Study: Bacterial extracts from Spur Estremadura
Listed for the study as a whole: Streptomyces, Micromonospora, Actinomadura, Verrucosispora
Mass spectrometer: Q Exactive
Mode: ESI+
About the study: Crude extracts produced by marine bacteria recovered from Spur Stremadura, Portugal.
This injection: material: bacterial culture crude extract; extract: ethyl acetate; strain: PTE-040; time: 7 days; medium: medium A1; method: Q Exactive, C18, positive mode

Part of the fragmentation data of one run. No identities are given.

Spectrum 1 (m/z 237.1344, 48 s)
81.045 10
90.977 10
110.072 21
122.071 17
123.079 9
124.087 7
164.118 8
166.061 9
209.140 38
237.137 100

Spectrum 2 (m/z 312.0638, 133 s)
227.048 33
241.027 11
243.043 22
245.058 88
245.082 7
261.053 19
271.037 26
289.048 100
307.023 11
307.058 11

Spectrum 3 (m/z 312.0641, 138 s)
200.996 10
227.048 35
241.027 16
243.043 28
245.058 79
261.054 22
271.037 25
289.048 100
307.025 11
307.059 11

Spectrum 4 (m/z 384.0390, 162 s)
144.048 8
219.110 100
253.998 24
255.001 37
273.013 9
306.979 7
307.012 11
307.043 7
315.058 7
343.052 19

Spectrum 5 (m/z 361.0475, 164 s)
209.001 10
315.043 6
317.059 4
333.053 100
361.048 14

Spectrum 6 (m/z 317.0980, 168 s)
90.977 100
249.121 8
253.094 22

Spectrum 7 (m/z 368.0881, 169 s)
168.088 20
211.016 10
236.150 24
281.058 14
283.075 48
297.053 13
299.067 45
301.084 65
327.063 100
345.074 97

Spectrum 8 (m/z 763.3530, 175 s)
84.960 9
283.095 9
301.107 29
311.091 26
319.117 6
329.102 100
347.113 22
537.221 13

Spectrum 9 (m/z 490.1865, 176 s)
218.048 6
236.059 73
254.070 38
264.054 100
282.065 20

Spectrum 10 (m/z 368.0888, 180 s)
281.056 8
283.073 37
297.052 9
299.068 70
301.084 41
303.063 9
304.066 14
317.079 11
327.063 100
345.073 68

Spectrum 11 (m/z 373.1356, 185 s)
90.977 4
122.071 25
123.079 100
241.133 76
275.150 7
293.160 34
373.136 33

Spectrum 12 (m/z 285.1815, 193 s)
181.086 100
198.112 22
222.112 6
223.097 17
240.123 62
249.102 8
253.097 6
267.112 31

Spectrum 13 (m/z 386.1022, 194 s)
254.128 9
299.069 9
317.081 100
335.091 41
345.076 47
363.087 11

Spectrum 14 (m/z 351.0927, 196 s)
90.977 100
283.105 91
305.087 37

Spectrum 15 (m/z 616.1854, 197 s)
189.115 29
253.998 94
311.068 28
314.034 19
317.035 38
329.079 31
333.054 36
356.066 100
378.049 18
542.179 21

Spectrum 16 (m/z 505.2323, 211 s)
84.960 32
267.100 5
285.112 27
295.096 12
303.123 17
306.930 5
313.107 100
331.117 30
336.123 6

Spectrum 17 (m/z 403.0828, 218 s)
90.977 53
104.062 32
173.120 100
201.115 73
224.996 28
252.990 32
267.110 53
271.001 44
344.045 48
362.056 42

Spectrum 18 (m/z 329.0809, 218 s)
98.985 100
174.992 13
176.989 6
263.125 7
265.141 10
301.086 27
319.096 8
329.080 7

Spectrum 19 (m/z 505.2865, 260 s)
147.091 9
263.125 71
264.129 15
265.141 45
355.238 88
373.248 100
505.291 19

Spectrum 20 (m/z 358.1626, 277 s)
118.032 26
194.063 100
313.104 34

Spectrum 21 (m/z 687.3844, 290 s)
142.047 3
218.022 3
306.874 6
306.903 6
312.144 4
349.296 3
556.288 14
574.298 19
669.373 3
687.383 100

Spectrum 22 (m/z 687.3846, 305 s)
142.048 3
380.803 2
414.334 3
446.219 2
447.399 2
556.286 16
567.723 2
574.300 13
669.368 10
687.382 100

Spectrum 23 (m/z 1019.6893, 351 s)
86.097 37
120.081 7
233.164 8
261.159 13
317.998 6
530.059 7
544.809 7
962.988 8
991.681 8
1019.688 100

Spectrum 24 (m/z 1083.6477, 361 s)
78.968 9
86.097 21
124.100 16
138.115 8
151.123 21
165.139 10
179.154 12
306.887 12
306.915 11
1083.646 100

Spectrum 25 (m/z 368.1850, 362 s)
107.049 8
126.037 56
144.048 4
197.154 4
209.154 6
225.149 3
350.173 30
368.186 100

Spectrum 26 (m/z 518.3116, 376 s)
84.045 65
97.065 89
102.055 62
133.101 75
171.117 87
173.132 60
189.127 100
209.133 64
223.148 59
518.307 71

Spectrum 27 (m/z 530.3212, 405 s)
159.092 15
205.097 12
231.113 14
232.097 30
233.128 73
260.091 14
277.118 31
306.133 44
315.206 100
405.238 27

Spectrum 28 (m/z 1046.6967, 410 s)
83.002 6
84.081 15
86.097 14
218.117 9
280.121 6
306.876 10
306.903 8
306.932 8
426.812 5
1046.699 100

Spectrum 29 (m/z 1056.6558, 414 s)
86.097 8
136.039 8
164.034 14
237.087 40
238.091 11
265.082 34
266.085 10
394.385 6
843.496 7
1056.647 100

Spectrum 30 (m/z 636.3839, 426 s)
136.039 4
188.071 22
206.081 70
236.079 48
245.128 7
261.123 14
279.134 10
289.118 36
307.129 100
573.318 8

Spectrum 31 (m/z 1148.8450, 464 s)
84.081 100
86.097 32
185.129 10
225.196 10
227.176 10
233.165 16
261.160 15
298.212 11
320.293 22
450.402 11

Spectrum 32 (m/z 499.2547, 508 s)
80.948 100
231.136 8
441.298 86
